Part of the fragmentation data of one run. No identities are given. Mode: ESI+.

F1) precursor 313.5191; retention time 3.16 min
177.9722   100%
273.0043   93%
116.0094   74%
205.9561   62%
300.9887   46%
86.0491   19%
277.0856   19%
159.9642   19%
274.0046   18%
178.9767   17%
183.0609   13%
109.0426   12%
186.0074   10%
187.9525   10%
216.9628   9%
186.9760   9%
173.0357   9%
204.9707   8%
135.9839   7%
139.0406   7%
206.0133   7%
163.0308   6%

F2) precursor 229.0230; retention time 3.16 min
229.0203   100%
85.0173   25%
214.0111   25%
184.0422   20%
129.9994   19%
131.0131   18%
132.0130   17%
159.0089   16%
181.0081   15%
132.0324   13%
91.0042   13%
86.0475   12%
124.0530   12%
154.0192   11%
200.0783   9%
212.0112   9%
102.9923   8%
114.9965   8%
182.0669   8%
204.9721   8%
184.0826   7%
198.9925   7%

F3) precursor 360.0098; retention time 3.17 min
360.0091   100%
300.0146   62%
270.0196   53%
282.0138   49%
102.9842   25%
156.0012   20%
167.9982   18%
154.9954   18%
314.0223   17%
296.0217   13%
258.0244   12%
193.9987   12%
180.9976   11%
166.9883   11%
271.0248   10%
342.0096   9%
179.9909   9%
213.9786   9%
182.0133   8%
297.0246   7%
169.0009   7%
183.0611   7%

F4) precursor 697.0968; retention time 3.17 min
473.0517   100%
474.0563   25%
120.0185   11%
697.1033   9%
245.0086   9%
376.0456   8%
217.0284   8%
225.0482   7%
197.0673   6%
98.0433   6%
279.0361   6%
195.0189   3%
322.0609   3%
475.0565   3%
360.0201   3%
86.0488   3%
326.0495   2%
98.0067   2%
167.0354   2%
263.0124   2%
116.0095   2%
342.0135   2%

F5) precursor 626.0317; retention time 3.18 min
273.0042   100%
177.9726   46%
205.9546   45%
397.9948   42%
211.0431   39%
300.9848   39%
326.0484   37%
229.0445   35%
183.0605   28%
116.0117   17%
274.0108   13%
263.0112   11%
400.0020   10%
369.9955   9%
187.9523   9%
511.0295   9%
159.9665   8%
127.0185   7%
230.0474   7%
327.0535   7%
120.0173   7%
360.0063   7%

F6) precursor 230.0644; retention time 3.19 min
132.0340   100%
86.0487   65%
99.0271   24%
184.0790   9%
181.0113   8%
133.0377   6%
214.0083   4%
113.0361   3%
212.0684   3%
115.9989   2%
205.9453   2%
100.0304   2%

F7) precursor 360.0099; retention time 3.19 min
360.0132   100%
270.0192   79%
300.0170   69%
155.9990   52%
166.9902   39%
301.0241   33%
324.0054   33%
154.9962   29%
86.0484   28%
184.0324   27%
282.0157   27%
314.0235   24%
181.0040   23%
213.9832   22%
302.0176   21%
169.0011   20%
182.0031   20%
197.0639   19%
230.9823   19%
129.9978   18%
170.0067   18%
209.9816   18%

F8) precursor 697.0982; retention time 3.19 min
473.0524   100%
474.0523   29%
197.0680   13%
697.0963   12%
279.0399   10%
120.0199   8%
217.0259   8%
376.0435   7%
245.0113   6%
229.0395   6%
225.0526   5%
263.0107   4%
125.9928   3%
694.0056   3%
167.0316   3%
360.0054   3%
628.3766   3%
280.0400   3%
233.0527   3%
326.0550   3%
211.0426   2%
236.0018   2%

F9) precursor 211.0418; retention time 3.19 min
211.0436   100%
114.0327   38%
98.0062   31%
138.0570   31%
183.0602   24%
86.0470   18%
153.9966   16%
193.0817   16%
139.0625   15%
163.0322   11%
97.0153   10%
153.9670   9%
166.0396   8%
138.0211   8%
209.0186   8%
137.0183   7%
172.9287   7%
137.9980   6%
140.9980   6%
168.0555   6%
194.0221   6%

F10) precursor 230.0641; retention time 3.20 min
132.0350   100%
86.0480   47%
99.0271   23%
133.0402   6%
184.0816   5%
169.9307   4%
87.0507   4%
181.0144   3%
181.9886   3%
212.9834   2%
213.0175   2%
122.0004   2%
211.0028   2%
134.0425   2%
184.0236   2%
212.0112   2%

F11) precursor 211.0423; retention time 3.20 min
211.0433   100%
114.0334   15%
98.0047   13%
153.9909   12%
86.0471   9%
183.0595   8%
151.0736   8%
175.0246   7%
138.0544   6%
105.0168   6%
133.0349   6%
113.9962   5%
154.8591   5%
127.0171   5%
152.9911   4%
184.0657   3%
193.9521   3%
195.0076   3%
112.9737   2%

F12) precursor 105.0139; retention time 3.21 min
105.0139   100%
80.0128   10%
102.9991   10%
79.0103   8%

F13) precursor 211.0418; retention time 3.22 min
211.0420   100%
86.0492   13%
183.0598   10%
98.0078   8%
153.9957   7%
139.0590   3%
188.0022   3%
161.9322   2%
109.0405   2%
183.9396   2%
138.0586   2%
170.0176   2%
135.0462   2%
197.0057   2%
114.0254   2%
130.0002   2%
86.0110   2%
164.0337   2%
168.0746   2%
199.9511   1%
141.0294   1%
205.8443   1%

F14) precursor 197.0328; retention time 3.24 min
197.0328   100%
155.0044   12%
120.0180   11%
170.0535   9%
150.0551   8%
153.9960   8%
167.9873   6%
124.0493   6%
169.0463   6%
181.0432   6%
97.9380   5%
100.0212   5%
167.0342   4%
98.0058   4%
125.0517   4%
127.0224   4%
172.8797   3%
150.1128   3%

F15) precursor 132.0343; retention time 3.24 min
86.0482   100%
132.0338   47%
116.9951   10%
87.9903   9%
74.9018   7%
115.0263   5%

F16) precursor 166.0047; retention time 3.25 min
120.0189   100%
166.0042   42%
84.9113   14%
121.0210   10%
102.9988   9%
125.9205   5%
139.0562   4%
141.9556   4%
122.9696   4%
161.9281   3%
130.9763   3%
112.0590   3%
112.9716   3%
119.0062   3%
138.0500   3%
102.9144   2%
137.0552   2%

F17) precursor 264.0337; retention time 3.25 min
166.0035   100%
120.0190   86%
167.0092   14%
121.0214   12%
99.0267   12%
102.9999   9%
218.0478   3%
130.9846   3%
147.9955   3%
168.0129   3%
207.8964   2%
264.0347   2%
218.0668   2%
116.9051   2%
118.0191   2%

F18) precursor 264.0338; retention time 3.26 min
166.0040   100%
120.0187   80%
167.0068   13%
121.0220   12%
99.0263   11%
218.0426   3%
86.0484   2%

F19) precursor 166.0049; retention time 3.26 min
120.0192   100%
166.0043   16%
111.0590   11%
82.0207   9%
96.0297   8%
138.0570   7%
112.0623   7%
139.0599   7%
130.9823   7%
95.0348   6%
102.9150   5%
84.9135   5%
93.0202   5%
121.0206   4%
148.9881   4%
160.9719   3%
114.0282   3%
102.9981   3%
143.9256   3%
147.0116   2%
81.0141   2%
149.0510   2%

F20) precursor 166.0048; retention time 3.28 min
120.0175   100%
96.0277   35%
138.0567   30%
111.0590   26%
93.0195   17%
82.0205   17%
121.0380   17%
84.9119   13%
166.0043   12%
123.0342   8%
147.9657   8%
161.9278   8%
114.0338   8%
130.9821   8%
149.0239   8%
106.9873   7%
109.0210   6%
83.0181   6%
102.9052   6%
121.0113   6%
125.9265   6%
143.9229   5%

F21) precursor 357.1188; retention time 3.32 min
357.1178   100%
158.0154   12%
175.0325   6%
340.0994   6%
355.1203   5%
355.0840   5%
115.0259   3%
161.9238   3%
345.9850   3%
249.9724   3%
342.0726   3%
250.9153   3%
314.9761   3%
340.1378   3%
322.8798   2%
130.0239   2%
158.0467   2%
221.9854   2%
181.0368   2%
326.0084   2%
86.0504   2%
168.0006   2%

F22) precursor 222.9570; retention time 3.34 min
207.9389   100%
222.9534   86%
209.9202   81%
196.8822   59%
208.9134   52%
188.9334   48%
160.9169   44%
91.0139   37%
212.9068   36%
152.8670   30%
194.9027   30%
169.0145   29%
178.8793   29%
214.8813   27%
176.8984   26%
120.0223   23%
177.9868   23%
190.9066   23%

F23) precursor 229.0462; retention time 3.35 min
229.0435   100%
181.0114   29%
125.0098   12%
200.9474   10%
95.0332   9%
110.0190   8%
110.9856   7%
210.0009   7%
143.0192   6%
152.9981   6%
216.9758   6%
83.0359   6%
86.0477   6%
105.0187   5%
184.0092   5%
141.0396   5%
183.0614   5%
142.0027   5%
165.0817   4%
205.9995   4%
83.9998   3%

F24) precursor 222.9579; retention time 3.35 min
208.9107   100%
120.0192   71%
176.9982   48%
96.9553   43%
146.9521   38%
121.0209   35%
132.9571   35%
196.8837   34%
99.9193   33%
130.0486   30%
131.0012   30%
190.9107   30%
80.9011   28%
182.8889   24%
170.9274   22%
132.9286   21%

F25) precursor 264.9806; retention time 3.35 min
264.9782   100%
83.9970   18%
98.0067   14%
224.0241   12%
250.0099   12%
220.9285   12%
225.9504   12%
113.0119   11%
123.0500   11%
194.9806   10%
194.0497   9%
224.9362   9%
130.0197   9%
241.9998   9%
209.0013   8%
87.0376   8%
198.9670   8%
132.0393   7%
225.9180   7%
120.0192   7%
141.0023   7%
161.9284   6%

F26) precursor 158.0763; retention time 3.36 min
158.0775   100%
116.0505   16%
102.0377   10%
133.9034   6%
131.0014   4%

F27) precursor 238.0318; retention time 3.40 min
238.0333   100%
178.0364   50%
148.0031   44%
136.0431   20%
135.0365   15%
163.9936   12%
225.9823   12%
109.0008   12%
203.9994   12%
220.0455   11%
210.8554   11%
81.0244   10%
192.8207   10%
197.0319   9%
120.0218   9%
150.0512   9%
137.0179   8%
179.0377   8%
174.8993   7%
177.8059   6%

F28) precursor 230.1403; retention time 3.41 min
230.1400   100%
181.0071   10%
212.1351   5%
112.9758   5%
132.9129   5%
172.9325   5%
214.9834   4%
124.0484   4%
176.0660   4%
160.9336   3%
83.0380   3%
212.0104   3%
148.0235   3%
82.9859   3%
148.9386   3%
174.9492   3%
136.0030   2%

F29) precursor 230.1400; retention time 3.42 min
230.1405   100%
167.0602   19%
130.0097   19%
119.0346   13%
181.0100   13%
183.0288   10%
86.0453   9%
153.0304   9%
171.0383   9%
91.9127   8%
148.9910   8%
127.9967   7%
192.9472   7%
213.1362   6%
112.0165   5%

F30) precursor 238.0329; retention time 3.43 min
178.0390   100%
238.0343   81%
179.0416   19%
148.0023   18%
162.0108   14%
137.0281   13%
192.0059   11%
195.8858   11%
136.0471   10%
150.8970   7%
86.0489   6%
189.0151   6%
154.8938   6%
204.9267   6%
181.0058   6%
202.9347   6%
94.0157   5%
150.0555   5%
190.0061   5%
207.9815   5%
209.1167   5%
138.8920   4%

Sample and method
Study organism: Homo sapiens
Instrument: maXis
Preparation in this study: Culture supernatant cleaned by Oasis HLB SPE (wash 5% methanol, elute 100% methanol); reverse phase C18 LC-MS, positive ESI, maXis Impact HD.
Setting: aerobic
Extract: SPE, 100% methanol elution
Method: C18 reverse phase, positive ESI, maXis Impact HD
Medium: tryptic soy broth
Strain: Staphylococcus epidermidis NIH05001
Material: culture supernatant
Project: HMP cultures full set
Accession: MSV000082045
